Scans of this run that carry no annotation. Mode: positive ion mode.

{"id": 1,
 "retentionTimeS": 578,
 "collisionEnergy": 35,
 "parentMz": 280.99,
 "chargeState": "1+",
 "m_z": [239.81, 265.07, 235.20, 253.07, 263.27, 237.05, 270.92, 236.21, 262.64, 232.98, 272.54, 222.99, 190.01, 206.95, 253.91, 135.09, 257.50, 189.17, 267.28, 222.13, 127.87, 139.30, 254.71, 227.20, 184.94, 183.00, 166.89, 193.06, 243.91, 88.17, 187.16, 209.31, 223.75, 261.07, 281.15, 249.02],
 "i": [100, 93, 17, 15, 15, 12, 10, 8, 8, 8, 7, 5, 4, 4, 4, 4, 3, 3, 3, 3, 3, 3, 2, 2, 2, 2, 2, 2, 2, 2, 2, 1, 1, 1, 1, 1]}

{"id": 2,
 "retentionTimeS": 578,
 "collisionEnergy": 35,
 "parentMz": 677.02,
 "m_z": [562.91, 560.91, 631.02, 658.71, 654.43, 563.92, 621.99, 668.78, 630.41, 431.99, 547.34, 603.49, 431.06, 580.96, 640.62, 653.24, 618.51, 604.72, 649.00, 447.01, 541.04, 619.54, 387.14, 556.79, 633.50, 313.20, 620.80, 579.18, 532.09, 370.58, 572.86, 445.15, 559.84, 649.96, 353.43, 441.93],
 "i": [100, 57, 36, 22, 22, 21, 20, 19, 18, 17, 16, 15, 14, 14, 14, 12, 12, 11, 11, 11, 10, 10, 9, 9, 6, 6, 6, 6, 6, 6, 5, 4, 4, 4, 4, 4]}

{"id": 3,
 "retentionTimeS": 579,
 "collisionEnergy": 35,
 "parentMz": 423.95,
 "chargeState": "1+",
 "m_z": [382.93, 309.99, 309.03, 311.01, 400.66, 399.91, 327.92, 368.98, 329.02, 351.00, 327.05, 414.51, 377.15, 378.22, 374.16, 379.35, 353.15, 349.85, 395.45, 386.89, 265.92, 344.76, 405.48],
 "i": [100, 33, 16, 13, 12, 8, 8, 5, 5, 4, 3, 3, 3, 3, 2, 2, 2, 2, 2, 1, 1, 1, 1]}

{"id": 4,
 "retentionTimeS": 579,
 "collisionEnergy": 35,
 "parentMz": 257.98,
 "m_z": [198.91, 216.81, 239.99, 234.90, 212.01, 229.86, 229.13, 239.31, 246.43, 248.92, 156.95, 214.06, 245.58, 236.66, 186.89, 233.60, 254.85, 214.98, 163.30, 226.77, 257.72, 232.81, 184.83, 104.79, 243.19, 152.72, 200.93, 130.96],
 "i": [100, 89, 28, 14, 9, 8, 5, 5, 5, 4, 4, 4, 4, 3, 3, 3, 3, 3, 3, 3, 3, 2, 2, 2, 2, 1, 1, 1]}

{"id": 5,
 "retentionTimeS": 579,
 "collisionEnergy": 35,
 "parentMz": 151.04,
 "m_z": [109.82, 127.77, 130.34],
 "i": [100, 6, 1]}

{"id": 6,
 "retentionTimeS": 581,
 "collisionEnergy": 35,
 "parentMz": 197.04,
 "m_z": [150.99, 155.92, 179.07, 168.89, 152.95, 184.82, 173.89, 104.94, 139.01, 138.14, 187.91, 141.01, 155.07, 118.91, 175.18, 167.07, 161.20, 168.10, 111.00, 136.82, 123.02, 185.50, 165.29, 170.80, 111.97, 84.78, 176.49, 186.74, 99.02, 129.09, 124.93, 108.90, 132.96, 148.59, 177.15, 71.85],
 "i": [100, 78, 28, 26, 21, 17, 13, 12, 12, 11, 10, 9, 9, 9, 8, 6, 5, 5, 5, 5, 4, 4, 4, 4, 3, 3, 3, 3, 3, 3, 3, 2, 2, 2, 2, 2]}

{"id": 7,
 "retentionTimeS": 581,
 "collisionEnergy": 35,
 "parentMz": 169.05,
 "m_z": [127.87, 145.84, 157.17, 150.88, 122.90, 140.88],
 "i": [100, 8, 2, 1, 1, 1]}

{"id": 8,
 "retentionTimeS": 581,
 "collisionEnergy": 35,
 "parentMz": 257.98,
 "m_z": [198.90, 216.85, 211.97, 234.78, 240.09, 213.05, 215.06, 214.00, 233.92, 247.74, 228.93, 239.08, 257.67, 201.87, 186.86, 230.79, 197.24, 201.23, 225.26, 87.81, 229.99, 144.89, 232.66, 227.89],
 "i": [100, 88, 19, 18, 18, 12, 9, 8, 5, 4, 4, 3, 3, 2, 2, 2, 2, 2, 2, 1, 1, 1, 1, 1]}

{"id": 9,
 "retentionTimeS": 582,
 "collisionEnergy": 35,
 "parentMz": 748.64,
 "m_z": [701.82, 702.91, 720.37, 730.00, 607.97, 738.95, 711.80, 730.81, 635.06, 651.21, 539.62, 675.19, 728.28, 610.94, 633.10, 690.00, 644.21, 725.38, 634.08, 678.46, 348.77, 482.02],
 "i": [100, 83, 53, 41, 33, 27, 24, 23, 15, 13, 12, 10, 10, 7, 7, 7, 6, 6, 6, 5, 4, 3]}

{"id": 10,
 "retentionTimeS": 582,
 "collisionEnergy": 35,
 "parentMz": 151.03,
 "m_z": [109.81, 127.85, 130.37],
 "i": [100, 5, 2]}

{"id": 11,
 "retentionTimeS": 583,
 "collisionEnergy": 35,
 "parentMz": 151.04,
 "m_z": [109.83, 127.80, 130.40, 139.35],
 "i": [100, 5, 2, 1]}

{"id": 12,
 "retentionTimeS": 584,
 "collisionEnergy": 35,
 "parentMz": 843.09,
 "m_z": [796.67, 728.80, 729.66, 824.69, 615.21, 746.05, 746.93, 415.05, 687.10, 774.46, 411.03, 697.99, 672.30],
 "i": [100, 62, 61, 44, 37, 32, 25, 22, 22, 17, 13, 8, 7]}

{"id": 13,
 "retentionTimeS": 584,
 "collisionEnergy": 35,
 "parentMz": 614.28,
 "m_z": [567.90, 585.27, 568.93, 586.29, 595.78, 540.79, 499.07, 584.37, 499.96, 556.97, 573.29, 605.14, 570.85, 500.79, 566.72, 587.24, 597.63, 583.20, 600.03, 333.32, 483.77, 593.79, 307.34, 600.84, 458.53, 439.55, 518.65],
 "i": [100, 26, 19, 11, 9, 5, 5, 5, 4, 3, 3, 3, 2, 2, 2, 2, 2, 2, 1, 1, 1, 1, 1, 1, 1, 1, 1]}

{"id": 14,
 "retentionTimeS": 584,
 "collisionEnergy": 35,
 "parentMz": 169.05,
 "m_z": [127.96, 145.92, 151.01, 147.92, 122.91, 140.97, 157.61, 108.88],
 "i": [100, 8, 3, 2, 2, 1, 1, 1]}

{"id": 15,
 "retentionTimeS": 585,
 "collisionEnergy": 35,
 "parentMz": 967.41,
 "m_z": [853.95, 853.06, 943.58, 584.13, 757.30],
 "i": [100, 48, 24, 17, 13]}

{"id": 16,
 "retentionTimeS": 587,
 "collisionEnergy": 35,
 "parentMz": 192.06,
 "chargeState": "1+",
 "m_z": [156.05, 171.36, 163.95, 150.84, 149.91, 173.75, 118.96, 180.29, 156.65, 180.95, 135.84, 169.02, 104.95, 93.93, 174.63, 120.81, 176.84, 145.91, 169.64, 119.75, 147.97, 132.04, 99.86, 165.03, 117.07, 147.22, 110.03, 192.13, 107.81, 69.79, 122.15, 83.93, 148.72, 175.29, 135.00, 162.08],
 "i": [100, 96, 86, 75, 44, 44, 42, 33, 25, 23, 22, 18, 15, 14, 14, 10, 9, 9, 7, 7, 6, 4, 4, 4, 4, 4, 3, 3, 3, 3, 2, 2, 2, 2, 1, 1]}

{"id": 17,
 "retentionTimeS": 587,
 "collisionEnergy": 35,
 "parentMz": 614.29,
 "m_z": [567.96, 568.97, 585.42, 584.04, 306.66, 602.89, 555.36, 586.62, 499.19, 597.47, 595.89, 572.98, 580.03, 501.09, 566.79, 511.83, 265.29, 539.89, 497.72, 221.01, 516.79, 570.13, 305.23, 499.99, 429.40, 427.36, 177.40],
 "i": [100, 65, 28, 26, 17, 17, 13, 13, 12, 11, 8, 7, 7, 7, 5, 5, 4, 4, 4, 4, 4, 4, 3, 3, 3, 3, 1]}

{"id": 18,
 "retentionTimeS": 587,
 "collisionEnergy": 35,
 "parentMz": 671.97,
 "m_z": [557.89, 557.00, 597.78, 525.95, 625.69, 523.05, 322.15, 653.92, 327.08, 648.47, 545.15, 443.86, 644.82, 370.11, 558.96, 626.99, 527.00],
 "i": [100, 42, 33, 29, 28, 16, 15, 13, 11, 10, 10, 9, 7, 7, 6, 6, 4]}

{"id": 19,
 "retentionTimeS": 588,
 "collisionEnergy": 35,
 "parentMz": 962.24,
 "m_z": [929.42, 930.09],
 "i": [100, 32]}

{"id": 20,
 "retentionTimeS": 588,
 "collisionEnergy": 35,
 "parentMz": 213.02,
 "m_z": [166.87, 195.01, 182.88, 192.20, 154.97, 171.88, 169.09, 200.95, 184.98, 148.87, 170.93, 87.85, 177.05, 176.08, 154.02, 126.98, 190.02, 111.16, 94.97, 157.02, 184.36, 84.93, 80.91, 141.25, 97.07, 121.04, 130.99, 124.89, 143.12, 203.62, 197.24, 188.61, 109.03, 186.12, 114.91, 82.92],
 "i": [100, 57, 26, 14, 13, 11, 10, 10, 9, 8, 7, 6, 6, 4, 4, 4, 4, 3, 3, 3, 3, 2, 2, 2, 2, 2, 2, 2, 2, 2, 2, 2, 2, 1, 1, 1]}

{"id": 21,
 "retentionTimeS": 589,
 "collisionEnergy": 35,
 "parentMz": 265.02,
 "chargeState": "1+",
 "m_z": [223.92, 241.71],
 "i": [100, 18]}

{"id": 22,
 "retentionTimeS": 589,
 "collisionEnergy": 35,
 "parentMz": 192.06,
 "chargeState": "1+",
 "m_z": [150.93, 171.21, 156.14, 164.09, 174.08, 149.94, 168.64, 176.94, 118.97, 179.44, 183.04, 180.27, 136.01, 146.07, 147.00, 147.86, 84.06, 108.92, 109.97, 128.90, 189.78, 118.03, 121.77, 175.07, 162.41, 95.97, 173.18, 163.20, 80.16, 130.05, 184.44, 149.07, 120.92, 192.23],
 "i": [100, 71, 62, 44, 31, 29, 24, 18, 17, 16, 15, 14, 14, 10, 7, 6, 6, 6, 5, 5, 5, 4, 3, 3, 3, 2, 2, 2, 2, 2, 1, 1, 1, 1]}

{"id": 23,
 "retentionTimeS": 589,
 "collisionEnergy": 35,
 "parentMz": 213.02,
 "m_z": [166.83, 195.10, 182.89, 148.99, 171.90, 171.20, 168.90, 201.18, 192.27, 169.94, 152.99, 185.01, 155.03, 207.08, 127.08, 156.95, 108.93, 190.64, 203.49, 139.06, 68.83, 130.96, 87.96, 94.91, 155.97, 185.79, 177.18, 212.83, 204.96, 183.82, 80.48, 138.03, 164.70, 144.97, 110.96, 123.09],
 "i": [100, 49, 19, 18, 17, 13, 10, 9, 9, 9, 9, 8, 7, 6, 6, 6, 6, 6, 4, 4, 4, 3, 3, 3, 3, 2, 2, 2, 2, 2, 2, 2, 2, 2, 2, 2]}

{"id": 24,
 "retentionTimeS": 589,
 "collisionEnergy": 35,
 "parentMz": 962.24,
 "m_z": [908.54, 943.83, 723.78, 925.83, 707.96],
 "i": [100, 73, 54, 20, 15]}

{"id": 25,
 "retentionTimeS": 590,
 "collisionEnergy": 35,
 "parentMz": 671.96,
 "m_z": [557.81, 652.81, 526.85, 562.00, 569.22, 221.14, 598.87, 628.88, 555.84],
 "i": [100, 49, 44, 35, 14, 13, 9, 9, 8]}

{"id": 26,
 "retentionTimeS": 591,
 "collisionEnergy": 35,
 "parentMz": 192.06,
 "m_z": [150.86, 171.15, 164.03, 173.98, 180.05, 149.88, 156.04, 176.83, 183.44, 118.97, 145.94, 169.02, 191.99, 174.80, 59.81, 136.05, 108.66, 178.00, 116.85, 167.75, 107.97, 133.08, 146.91, 94.86, 124.01, 73.00],
 "i": [100, 64, 28, 25, 17, 16, 13, 11, 8, 7, 7, 6, 4, 4, 4, 3, 3, 2, 2, 2, 1, 1, 1, 1, 1, 1]}

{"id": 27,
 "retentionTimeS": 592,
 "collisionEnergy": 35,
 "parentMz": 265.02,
 "m_z": [223.91, 241.74, 247.08],
 "i": [100, 18, 1]}

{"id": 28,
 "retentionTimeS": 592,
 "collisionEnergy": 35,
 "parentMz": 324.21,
 "m_z": [268.16, 212.06, 146.10, 306.01, 307.23, 279.02],
 "i": [100, 4, 2, 1, 1, 1]}

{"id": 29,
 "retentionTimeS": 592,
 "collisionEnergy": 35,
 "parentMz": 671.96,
 "m_z": [656.97, 653.89, 663.41, 643.11, 625.08, 655.69, 630.80, 590.88, 626.20],
 "i": [100, 93, 20, 17, 15, 12, 12, 10, 9]}

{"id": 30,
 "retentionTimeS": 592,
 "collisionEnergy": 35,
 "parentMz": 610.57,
 "m_z": [594.09, 602.52, 267.20, 587.58, 589.64, 610.41, 494.86, 599.05, 591.82, 355.40, 581.15, 593.00, 600.83, 586.56, 565.05, 573.02, 507.42],
 "i": [100, 59, 36, 34, 31, 26, 22, 22, 22, 18, 17, 17, 15, 12, 11, 9, 6]}

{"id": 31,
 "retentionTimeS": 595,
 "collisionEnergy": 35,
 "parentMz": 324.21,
 "m_z": [268.13, 212.11, 278.99, 146.02],
 "i": [100, 3, 1, 1]}

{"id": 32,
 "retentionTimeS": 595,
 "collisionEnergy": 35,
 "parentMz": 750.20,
 "m_z": [703.37, 731.74, 579.38, 704.21, 639.58],
 "i": [100, 32, 26, 20, 9]}

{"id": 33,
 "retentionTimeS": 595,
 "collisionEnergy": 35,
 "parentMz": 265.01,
 "m_z": [223.96, 241.83, 247.20, 219.16],
 "i": [100, 18, 3, 1]}

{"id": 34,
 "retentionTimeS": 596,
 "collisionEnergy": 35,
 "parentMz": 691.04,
 "m_z": [649.76, 578.81, 649.12, 669.25],
 "i": [100, 66, 31, 14]}

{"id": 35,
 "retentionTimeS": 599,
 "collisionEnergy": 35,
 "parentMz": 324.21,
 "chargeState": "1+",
 "m_z": [268.16, 212.01, 278.98],
 "i": [100, 3, 1]}

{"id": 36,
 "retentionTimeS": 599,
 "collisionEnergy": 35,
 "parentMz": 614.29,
 "m_z": [601.37, 597.34, 596.43, 568.22, 201.25, 287.07, 336.70, 478.97, 607.69, 429.34],
 "i": [100, 93, 49, 24, 23, 21, 20, 16, 11, 9]}

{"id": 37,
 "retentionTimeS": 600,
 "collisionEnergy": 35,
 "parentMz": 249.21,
 "m_z": [172.90, 114.91, 188.91, 230.95, 116.91, 100.94, 174.98, 193.15, 220.95, 158.92, 208.04, 203.01, 219.06, 128.77, 191.05, 204.89, 248.92, 212.94, 225.87, 240.11, 123.10, 207.05, 142.85, 173.87],
 "i": [100, 35, 25, 25, 12, 12, 10, 5, 4, 4, 4, 4, 3, 3, 2, 2, 2, 2, 2, 2, 2, 2, 2, 1]}

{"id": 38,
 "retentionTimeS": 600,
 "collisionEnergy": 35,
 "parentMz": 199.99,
 "m_z": [158.92, 182.04, 83.97, 122.07, 92.96, 190.85, 99.91, 108.03, 68.89, 182.77, 185.62, 82.07, 181.39, 97.93, 112.16],
 "i": [100, 3, 2, 2, 2, 1, 1, 1, 1, 1, 1, 1, 1, 1, 1]}

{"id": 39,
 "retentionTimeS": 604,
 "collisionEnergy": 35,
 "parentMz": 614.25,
 "m_z": [598.22, 568.16, 597.54, 454.18, 307.25, 370.94, 562.27, 614.43, 322.95, 175.05, 523.24],
 "i": [100, 84, 68, 64, 39, 38, 32, 25, 24, 14, 9]}

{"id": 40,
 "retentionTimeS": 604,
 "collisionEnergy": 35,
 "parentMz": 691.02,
 "m_z": [679.04, 680.73, 579.94],
 "i": [100, 91, 29]}

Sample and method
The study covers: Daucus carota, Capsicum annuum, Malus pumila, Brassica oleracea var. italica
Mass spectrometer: LTQ-FT (Thermo Fisher Scientific)
Sample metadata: tissue: flesh of fruit; isolate: KDRI2022_SE62_KP007; organism: Vitis sp.
Study: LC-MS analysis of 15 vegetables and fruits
